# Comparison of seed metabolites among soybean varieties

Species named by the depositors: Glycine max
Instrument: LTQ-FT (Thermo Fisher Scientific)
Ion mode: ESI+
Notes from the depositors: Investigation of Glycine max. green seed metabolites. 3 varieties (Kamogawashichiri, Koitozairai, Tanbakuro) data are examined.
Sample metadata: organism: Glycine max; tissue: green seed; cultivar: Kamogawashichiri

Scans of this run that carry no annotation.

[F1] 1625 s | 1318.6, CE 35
Peak m/z | int
1255.5 | 0.123
1171.0 | 0.450
1155.1 | 0.190
1009.0 | 1.000
991.2 | 0.175
761.1 | 0.142
743.1 | 0.294
725.3 | 0.433
585.4 | 0.117
581.5 | 0.540
567.2 | 0.144
423.4 | 0.210
406.6 | 0.140
405.6 | 0.126

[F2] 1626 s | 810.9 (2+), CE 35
Peak m/z | int
1221.7 | 0.108
1165.6 | 0.116
1164.7 | 0.180
1066.6 | 0.054
1065.6 | 0.093
793.3 | 0.069
788.6 | 0.125
787.8 | 0.065
737.6 | 0.136
736.7 | 1.000
722.6 | 0.162
681.0 | 0.128
680.1 | 0.587
666.1 | 0.155

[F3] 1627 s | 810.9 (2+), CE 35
Peak m/z | int
1221.7 | 0.122
1165.7 | 0.208
1164.6 | 0.295
1065.6 | 0.135
793.7 | 0.113
788.6 | 0.139
787.8 | 0.107
737.2 | 0.977
736.4 | 0.971
727.8 | 0.088
722.7 | 0.209
681.0 | 0.148
680.2 | 1.000
666.1 | 0.353

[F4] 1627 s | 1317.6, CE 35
Peak m/z | int
1243.7 | 0.260
1235.4 | 0.224
1171.3 | 0.279
1154.7 | 0.348
1021.3 | 0.192
1009.1 | 1.000
1007.9 | 0.194
990.6 | 0.295
923.0 | 0.205
875.3 | 0.285
847.7 | 0.239
730.8 | 0.221
729.3 | 0.360
725.2 | 0.203

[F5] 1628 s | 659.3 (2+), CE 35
Peak m/z | int
1009.3 | 0.276
924.3 | 0.195
923.3 | 0.335
833.1 | 0.416
747.3 | 0.581
586.0 | 1.000
584.9 | 0.239
578.0 | 0.158
548.0 | 0.174
496.0 | 0.172
462.0 | 0.270
441.5 | 0.138
408.3 | 0.251
372.0 | 0.185

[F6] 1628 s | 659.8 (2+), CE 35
Peak m/z | int
923.3 | 0.921
833.2 | 0.555
747.2 | 0.955
628.3 | 0.493
586.6 | 0.418
585.9 | 1.000
584.8 | 0.377
578.2 | 0.453
547.1 | 0.451
505.2 | 0.583
496.3 | 0.416
462.2 | 0.449
453.2 | 0.534
408.3 | 0.371

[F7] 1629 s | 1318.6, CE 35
Peak m/z | int
1297.8 | 0.270
1255.2 | 0.202
1172.3 | 0.254
1171.2 | 0.468
1154.7 | 0.210
1010.5 | 0.358
1009.5 | 1.000
1008.7 | 0.379
743.2 | 0.214
725.5 | 0.204
618.0 | 0.182
617.3 | 0.179
567.0 | 0.231
423.4 | 0.403

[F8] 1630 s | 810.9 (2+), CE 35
Peak m/z | int
1221.6 | 0.112
1165.6 | 0.144
1164.6 | 0.199
1065.6 | 0.089
793.6 | 0.068
792.9 | 0.056
788.2 | 0.175
737.6 | 0.248
736.6 | 1.000
727.7 | 0.073
722.7 | 0.156
681.1 | 0.129
680.1 | 0.684
666.2 | 0.211

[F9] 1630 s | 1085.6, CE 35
Peak m/z | int
939.2 | 1.000
758.7 | 0.180
747.2 | 0.086
741.2 | 0.686
615.2 | 0.114
601.2 | 0.190
597.2 | 0.519
583.0 | 0.403
579.5 | 0.168
565.3 | 0.085
439.3 | 0.662
421.4 | 0.248
409.2 | 0.064
403.5 | 0.099

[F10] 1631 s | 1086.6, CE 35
Peak m/z | int
940.4 | 0.203
939.3 | 1.000
758.9 | 0.371
742.2 | 0.129
741.2 | 0.762
615.3 | 0.128
601.3 | 0.119
597.3 | 0.607
583.1 | 0.274
579.5 | 0.156
565.1 | 0.113
440.3 | 0.141
439.2 | 0.570
421.4 | 0.328

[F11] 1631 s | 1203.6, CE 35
Peak m/z | int
1165.5 | 0.441
1087.5 | 0.581
1081.9 | 0.646
1056.1 | 0.514
1048.0 | 1.000
1035.6 | 0.658
974.0 | 0.441
895.6 | 0.652
761.9 | 0.291
580.5 | 0.304
569.8 | 0.326
568.1 | 0.378
457.2 | 0.306
402.8 | 0.513

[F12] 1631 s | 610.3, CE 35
Peak m/z | int
578.3 | 0.068
577.3 | 0.227
450.2 | 0.048
449.3 | 0.212
448.3 | 0.984
436.3 | 0.117
399.3 | 0.048
398.3 | 0.266
397.3 | 1.000
368.2 | 0.113
366.2 | 0.056
365.3 | 0.121
236.2 | 0.078
195.1 | 0.199

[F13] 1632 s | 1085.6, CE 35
Peak m/z | int
939.2 | 1.000
938.5 | 0.119
758.9 | 0.221
741.2 | 0.651
615.2 | 0.111
601.2 | 0.153
600.5 | 0.080
597.4 | 0.646
583.0 | 0.220
579.5 | 0.178
565.3 | 0.114
457.0 | 0.116
439.4 | 0.728
421.4 | 0.444

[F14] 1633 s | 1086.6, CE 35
Peak m/z | int
940.2 | 0.229
939.1 | 1.000
758.7 | 0.217
747.2 | 0.131
742.1 | 0.113
741.1 | 0.468
601.1 | 0.111
598.4 | 0.129
597.4 | 0.381
583.0 | 0.250
579.5 | 0.132
565.3 | 0.102
439.3 | 0.519
421.4 | 0.331

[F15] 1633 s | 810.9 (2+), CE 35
Peak m/z | int
1222.7 | 0.080
1221.6 | 0.124
1165.6 | 0.171
1164.7 | 0.264
1065.6 | 0.114
793.4 | 0.118
789.1 | 0.095
788.1 | 0.250
737.1 | 0.751
736.5 | 1.000
722.6 | 0.227
681.1 | 0.190
680.1 | 0.946
666.2 | 0.250

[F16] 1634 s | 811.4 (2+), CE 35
Peak m/z | int
1221.7 | 0.065
1165.6 | 0.132
1164.6 | 0.173
1065.6 | 0.081
793.3 | 0.060
789.1 | 0.059
788.1 | 0.148
737.6 | 0.262
736.7 | 1.000
727.8 | 0.053
722.7 | 0.156
681.2 | 0.134
680.2 | 0.531
666.1 | 0.140

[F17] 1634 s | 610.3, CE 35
Peak m/z | int
578.3 | 0.077
577.3 | 0.282
449.3 | 0.235
448.3 | 0.957
436.2 | 0.119
434.3 | 0.050
398.2 | 0.280
397.2 | 1.000
395.4 | 0.042
368.2 | 0.095
366.2 | 0.048
365.3 | 0.124
236.2 | 0.076
195.1 | 0.142

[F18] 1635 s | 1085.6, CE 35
Peak m/z | int
939.1 | 1.000
777.1 | 0.121
759.1 | 0.309
741.4 | 0.267
740.8 | 0.082
723.2 | 0.213
615.4 | 0.146
601.2 | 0.131
597.3 | 0.374
583.2 | 0.225
579.3 | 0.157
565.3 | 0.243
439.3 | 0.490
421.4 | 0.293

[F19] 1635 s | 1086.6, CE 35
Peak m/z | int
940.2 | 0.258
939.1 | 1.000
759.1 | 0.268
741.1 | 0.333
723.4 | 0.128
615.2 | 0.094
601.1 | 0.176
597.4 | 0.415
583.1 | 0.218
579.2 | 0.125
565.3 | 0.218
457.2 | 0.095
439.3 | 0.403
421.4 | 0.322

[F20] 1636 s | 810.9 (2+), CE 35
Peak m/z | int
1221.6 | 0.123
1165.7 | 0.199
1164.7 | 0.303
1065.6 | 0.116
793.3 | 0.083
788.1 | 0.215
738.0 | 0.098
737.1 | 0.826
736.4 | 1.000
728.1 | 0.089
722.6 | 0.237
681.1 | 0.188
680.2 | 0.829
666.1 | 0.251

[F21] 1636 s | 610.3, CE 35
Peak m/z | int
579.5 | 0.035
578.4 | 0.069
577.4 | 0.215
450.4 | 0.038
449.3 | 0.226
448.2 | 0.898
436.2 | 0.128
398.3 | 0.196
397.3 | 1.000
368.2 | 0.098
366.3 | 0.040
365.3 | 0.122
236.2 | 0.057
195.2 | 0.140

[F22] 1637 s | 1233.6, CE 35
Peak m/z | int
1052.6 | 0.109
813.0 | 0.141
743.3 | 0.251
633.8 | 0.151
633.1 | 0.191
617.6 | 0.110
615.3 | 1.000
597.4 | 0.203
553.2 | 0.257
535.5 | 0.114
457.5 | 0.369
439.4 | 0.672
427.4 | 0.172
421.4 | 0.938

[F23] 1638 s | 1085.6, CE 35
Peak m/z | int
939.2 | 1.000
923.0 | 0.086
758.7 | 0.119
741.0 | 0.194
723.4 | 0.250
615.1 | 0.103
601.2 | 0.168
597.3 | 0.464
583.2 | 0.204
579.5 | 0.168
565.2 | 0.327
547.4 | 0.085
439.3 | 0.420
421.5 | 0.244

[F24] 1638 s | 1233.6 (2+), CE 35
Peak m/z | int
1152.3 | 0.224
895.0 | 0.260
859.3 | 0.145
813.2 | 0.504
747.3 | 0.142
651.3 | 0.181
632.9 | 0.456
615.4 | 1.000
597.4 | 0.224
579.5 | 0.395
457.3 | 0.460
439.4 | 0.646
421.2 | 0.355
403.5 | 0.188

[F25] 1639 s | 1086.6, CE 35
Peak m/z | int
940.2 | 0.214
939.1 | 1.000
777.1 | 0.125
759.1 | 0.271
741.2 | 0.269
723.3 | 0.233
615.2 | 0.128
601.0 | 0.184
597.3 | 0.362
583.2 | 0.213
565.3 | 0.391
457.3 | 0.103
439.4 | 0.333
421.4 | 0.251

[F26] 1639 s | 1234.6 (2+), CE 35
Peak m/z | int
895.0 | 0.248
813.1 | 0.451
633.3 | 0.219
616.4 | 0.162
615.4 | 1.000
597.4 | 0.361
579.4 | 0.146
553.3 | 0.114
458.3 | 0.150
457.3 | 0.463
440.5 | 0.186
439.4 | 0.731
421.4 | 0.513
403.3 | 0.137

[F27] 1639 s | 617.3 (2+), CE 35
Peak m/z | int
945.2 | 0.180
813.2 | 0.122
600.4 | 0.139
599.2 | 0.535
597.3 | 0.096
581.3 | 0.111
469.3 | 0.131
441.2 | 0.140
439.4 | 0.091
423.4 | 1.000
405.4 | 0.120
217.4 | 0.073
205.2 | 0.141
191.4 | 0.103

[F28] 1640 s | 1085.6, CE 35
Peak m/z | int
939.1 | 1.000
758.9 | 0.279
741.2 | 0.281
723.3 | 0.183
615.4 | 0.111
601.2 | 0.144
597.3 | 0.398
583.4 | 0.103
582.8 | 0.131
579.5 | 0.115
565.2 | 0.299
547.3 | 0.096
439.4 | 0.331
421.4 | 0.329

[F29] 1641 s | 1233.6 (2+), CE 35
Peak m/z | int
895.1 | 0.304
841.7 | 0.103
813.3 | 0.458
729.4 | 0.099
633.0 | 0.243
615.3 | 0.902
597.4 | 0.415
579.3 | 0.155
571.4 | 0.117
457.3 | 0.593
439.5 | 0.479
438.8 | 0.173
421.4 | 1.000
381.4 | 0.112

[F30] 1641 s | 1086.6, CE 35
Peak m/z | int
940.2 | 0.263
939.1 | 1.000
758.9 | 0.294
741.1 | 0.394
723.3 | 0.264
615.1 | 0.150
601.2 | 0.169
597.3 | 0.459
583.4 | 0.210
582.7 | 0.127
579.5 | 0.134
565.2 | 0.375
439.3 | 0.330
421.4 | 0.239

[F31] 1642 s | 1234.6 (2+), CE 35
Peak m/z | int
1152.2 | 0.166
895.1 | 0.316
813.1 | 0.508
633.3 | 0.192
632.7 | 0.163
616.3 | 0.120
615.2 | 1.000
597.3 | 0.499
579.3 | 0.267
535.4 | 0.108
458.2 | 0.105
457.2 | 0.637
439.4 | 0.808
421.5 | 0.787

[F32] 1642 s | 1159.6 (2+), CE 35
Peak m/z | int
1379.0 | 1.000
1234.0 | 0.326
1232.9 | 0.297
1085.3 | 0.673
972.3 | 0.282
939.4 | 0.729
938.6 | 0.759
811.2 | 0.767
777.1 | 0.315
615.3 | 0.409
579.3 | 0.525
474.9 | 0.292
439.4 | 0.427
365.3 | 0.360

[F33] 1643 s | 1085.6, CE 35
Peak m/z | int
939.2 | 1.000
759.0 | 0.270
746.9 | 0.081
741.3 | 0.313
723.2 | 0.195
615.4 | 0.108
601.1 | 0.196
597.4 | 0.559
583.4 | 0.190
579.3 | 0.139
565.2 | 0.329
439.4 | 0.388
421.4 | 0.224
403.5 | 0.084

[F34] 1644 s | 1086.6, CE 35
Peak m/z | int
940.3 | 0.225
939.2 | 1.000
777.0 | 0.120
759.1 | 0.241
741.3 | 0.227
723.1 | 0.176
615.1 | 0.123
601.2 | 0.141
597.3 | 0.361
583.1 | 0.182
579.4 | 0.112
565.3 | 0.248
439.3 | 0.291
421.4 | 0.255

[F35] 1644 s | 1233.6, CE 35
Peak m/z | int
894.6 | 0.421
859.6 | 0.274
823.4 | 0.273
813.2 | 0.345
778.1 | 0.185
633.0 | 0.268
615.4 | 1.000
607.4 | 0.235
597.7 | 0.202
579.5 | 0.202
457.5 | 0.199
439.4 | 0.370
421.6 | 0.358
403.2 | 0.467

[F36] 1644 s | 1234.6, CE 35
Peak m/z | int
1052.6 | 0.153
972.1 | 0.149
896.2 | 0.231
814.5 | 0.148
813.1 | 0.237
633.3 | 0.147
615.4 | 1.000
597.3 | 0.313
458.7 | 0.143
441.8 | 0.158
440.5 | 0.164
439.5 | 0.365
421.4 | 0.340
381.3 | 0.209

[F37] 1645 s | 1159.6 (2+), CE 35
Peak m/z | int
1505.1 | 0.515
1379.5 | 0.399
1378.7 | 1.000
1233.8 | 0.796
1232.8 | 0.491
1215.8 | 0.531
939.4 | 0.556
894.9 | 0.837
810.6 | 0.430
741.5 | 0.913
597.3 | 0.424
422.2 | 0.409
398.4 | 0.375
393.5 | 0.391

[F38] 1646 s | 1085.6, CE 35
Peak m/z | int
939.2 | 1.000
923.0 | 0.103
777.1 | 0.103
758.9 | 0.163
741.0 | 0.210
723.3 | 0.252
601.1 | 0.140
597.4 | 0.535
583.1 | 0.215
579.6 | 0.124
565.2 | 0.337
547.2 | 0.103
439.4 | 0.321
421.4 | 0.183

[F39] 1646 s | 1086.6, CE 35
Peak m/z | int
940.1 | 0.375
939.2 | 1.000
759.4 | 0.216
758.7 | 0.320
741.3 | 0.224
723.3 | 0.340
615.2 | 0.158
601.1 | 0.169
598.4 | 0.171
597.3 | 0.538
583.4 | 0.235
565.2 | 0.447
439.3 | 0.361
421.4 | 0.300

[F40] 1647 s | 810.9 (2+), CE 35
Peak m/z | int
1221.6 | 0.081
1165.7 | 0.102
1164.6 | 0.195
1065.5 | 0.061
793.3 | 0.094
788.1 | 0.143
737.5 | 0.237
736.6 | 1.000
723.3 | 0.075
722.4 | 0.131
681.2 | 0.125
680.1 | 0.629
666.6 | 0.127
665.9 | 0.106

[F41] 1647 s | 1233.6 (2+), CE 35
Peak m/z | int
1431.1 | 0.230
1379.2 | 0.261
1359.9 | 1.000
1103.7 | 0.209
1101.7 | 0.399
877.3 | 0.181
859.3 | 0.338
727.3 | 0.606
615.3 | 0.557
613.4 | 0.209
457.4 | 0.644
439.5 | 0.279
433.3 | 0.163
421.5 | 0.217

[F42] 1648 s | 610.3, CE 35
Peak m/z | int
578.4 | 0.095
577.4 | 0.203
450.3 | 0.045
449.3 | 0.229
448.3 | 0.904
437.3 | 0.038
436.4 | 0.114
398.4 | 0.201
397.2 | 1.000
368.3 | 0.113
366.2 | 0.052
365.3 | 0.109
236.2 | 0.082
195.1 | 0.168

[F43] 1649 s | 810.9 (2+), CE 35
Peak m/z | int
1222.6 | 0.114
1221.6 | 0.157
1165.6 | 0.200
1164.6 | 0.352
1065.5 | 0.153
789.2 | 0.104
788.1 | 0.305
737.1 | 1.000
736.4 | 0.927
722.6 | 0.285
681.1 | 0.162
680.5 | 0.480
679.9 | 0.547
666.1 | 0.292

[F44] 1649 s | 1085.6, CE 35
Peak m/z | int
939.2 | 1.000
810.7 | 0.254
779.2 | 0.393
741.2 | 0.323
599.1 | 0.299
597.4 | 0.542
583.2 | 0.319
581.3 | 0.498
566.8 | 0.241
565.4 | 0.275
439.3 | 0.412
423.4 | 0.786
421.3 | 0.404
405.4 | 0.311

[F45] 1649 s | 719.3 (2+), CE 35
Peak m/z | int
1019.3 | 0.373
975.0 | 0.583
702.7 | 0.723
699.2 | 0.739
687.3 | 0.326
682.4 | 0.296
675.4 | 0.263
633.0 | 0.395
622.1 | 0.382
606.4 | 0.415
577.9 | 0.535
576.7 | 0.320
326.3 | 0.365
271.0 | 1.000

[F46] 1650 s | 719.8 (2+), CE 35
Peak m/z | int
1071.4 | 0.307
975.2 | 0.460
875.2 | 0.648
673.3 | 0.346
660.1 | 1.000
658.4 | 0.615
608.5 | 0.450
589.6 | 0.386
525.4 | 0.684
375.8 | 0.263
368.6 | 0.385
355.5 | 0.310
311.5 | 0.465
270.7 | 0.276

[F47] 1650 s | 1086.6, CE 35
Peak m/z | int
940.2 | 0.327
939.1 | 1.000
779.1 | 0.312
760.7 | 0.396
758.9 | 0.299
725.0 | 0.498
599.3 | 0.404
581.4 | 0.790
566.8 | 0.305
565.3 | 0.248
441.4 | 0.245
439.3 | 0.256
424.5 | 0.265
423.4 | 0.860

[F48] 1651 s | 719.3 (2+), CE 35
Peak m/z | int
977.8 | 0.218
966.5 | 0.368
700.6 | 1.000
699.6 | 0.482
683.4 | 0.148
665.3 | 0.149
646.0 | 0.412
580.3 | 0.657
576.2 | 0.141
534.3 | 0.271
472.3 | 0.456
461.2 | 0.333
377.6 | 0.277
365.0 | 0.128

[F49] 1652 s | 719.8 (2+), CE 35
Peak m/z | int
1108.2 | 0.208
1107.1 | 0.281
1019.0 | 0.260
975.3 | 0.545
769.7 | 0.430
703.4 | 0.345
700.4 | 0.296
692.2 | 1.000
687.5 | 0.242
660.9 | 0.350
647.7 | 0.513
574.7 | 0.226
443.0 | 0.433
211.4 | 0.337

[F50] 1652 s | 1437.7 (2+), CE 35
Peak m/z | int
1898.6 | 0.444
1897.6 | 0.109
1274.8 | 0.135
975.1 | 0.197
813.0 | 0.163
651.4 | 0.112
632.9 | 0.361
615.8 | 0.163
615.1 | 0.672
597.6 | 1.000
597.0 | 0.216
579.6 | 0.345
497.3 | 0.212
439.5 | 0.620

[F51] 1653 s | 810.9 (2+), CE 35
Peak m/z | int
1221.6 | 0.090
1165.7 | 0.096
1164.6 | 0.209
1065.5 | 0.075
793.2 | 0.090
788.1 | 0.200
737.6 | 0.214
736.7 | 1.000
723.1 | 0.071
722.5 | 0.117
680.6 | 0.375
679.9 | 0.336
666.7 | 0.114
665.9 | 0.145

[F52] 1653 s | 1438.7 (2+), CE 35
Peak m/z | int
1898.9 | 0.120
1356.4 | 1.000
1355.7 | 0.910
1276.1 | 0.099
1274.6 | 0.312
975.0 | 0.232
937.1 | 0.158
813.3 | 0.157
633.1 | 0.127
615.3 | 0.798
597.5 | 0.331
457.5 | 0.316
439.4 | 0.430
421.4 | 0.182

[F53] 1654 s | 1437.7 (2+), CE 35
Peak m/z | int
1767.7 | 0.125
1356.4 | 0.125
1355.0 | 0.259
1275.2 | 0.161
1263.4 | 0.205
937.1 | 0.214
615.2 | 1.000
612.9 | 0.187
597.2 | 0.294
579.3 | 0.270
553.5 | 0.107
535.2 | 0.107
439.6 | 0.475
421.6 | 0.228

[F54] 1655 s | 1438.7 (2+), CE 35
Peak m/z | int
1899.4 | 0.251
1357.1 | 0.505
1356.3 | 1.000
1355.6 | 0.979
1275.2 | 0.347
1095.2 | 0.190
975.2 | 0.269
936.9 | 0.218
633.1 | 0.342
615.5 | 0.812
597.4 | 0.455
457.4 | 0.381
439.4 | 0.425
421.5 | 0.225

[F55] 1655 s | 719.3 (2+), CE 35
Peak m/z | int
1107.2 | 1.000
975.2 | 0.965
946.1 | 0.192
700.1 | 0.381
646.9 | 0.525
589.6 | 0.286
576.7 | 0.305
574.7 | 0.254
477.1 | 0.090
459.3 | 0.200
416.3 | 0.478
397.5 | 0.361
290.8 | 0.316
263.1 | 0.310

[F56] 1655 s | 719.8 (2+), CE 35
Peak m/z | int
1108.1 | 0.132
1107.1 | 1.000
976.2 | 0.214
975.1 | 0.866
864.4 | 0.349
702.4 | 0.095
577.0 | 0.056
548.5 | 0.243
432.6 | 0.072
375.8 | 0.072
339.4 | 0.052
331.3 | 0.065
313.4 | 0.053
273.3 | 0.119

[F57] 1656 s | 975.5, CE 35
Peak m/z | int
813.1 | 0.181
651.0 | 0.096
633.0 | 0.334
615.3 | 1.000
597.4 | 0.310
579.4 | 0.137
500.9 | 0.046
457.2 | 0.678
439.3 | 0.562
421.5 | 0.299
409.3 | 0.048
381.5 | 0.041
365.3 | 0.042
338.8 | 0.038

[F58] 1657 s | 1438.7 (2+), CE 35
Peak m/z | int
1899.2 | 0.253
1357.0 | 0.188
1356.4 | 1.000
1355.7 | 0.647
1275.5 | 0.292
1274.7 | 0.381
1094.9 | 0.157
975.0 | 0.406
937.0 | 0.165
633.1 | 0.191
615.3 | 0.726
597.3 | 0.245
457.3 | 0.348
439.3 | 0.186

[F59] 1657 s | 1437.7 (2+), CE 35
Peak m/z | int
1356.0 | 0.242
1275.4 | 0.410
1273.9 | 0.286
1186.6 | 0.174
975.3 | 0.298
633.3 | 0.232
615.4 | 1.000
597.5 | 0.690
579.3 | 0.210
569.7 | 0.168
457.7 | 0.161
439.4 | 0.306
421.5 | 0.233
411.3 | 0.179

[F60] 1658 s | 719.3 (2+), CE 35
Peak m/z | int
989.8 | 0.252
975.2 | 1.000
746.7 | 0.162
702.4 | 0.154
701.4 | 0.290
700.3 | 0.152
682.1 | 0.245
673.7 | 0.283
575.3 | 0.160
573.9 | 0.346
430.6 | 0.119
411.1 | 0.260
373.2 | 0.119
303.4 | 0.170
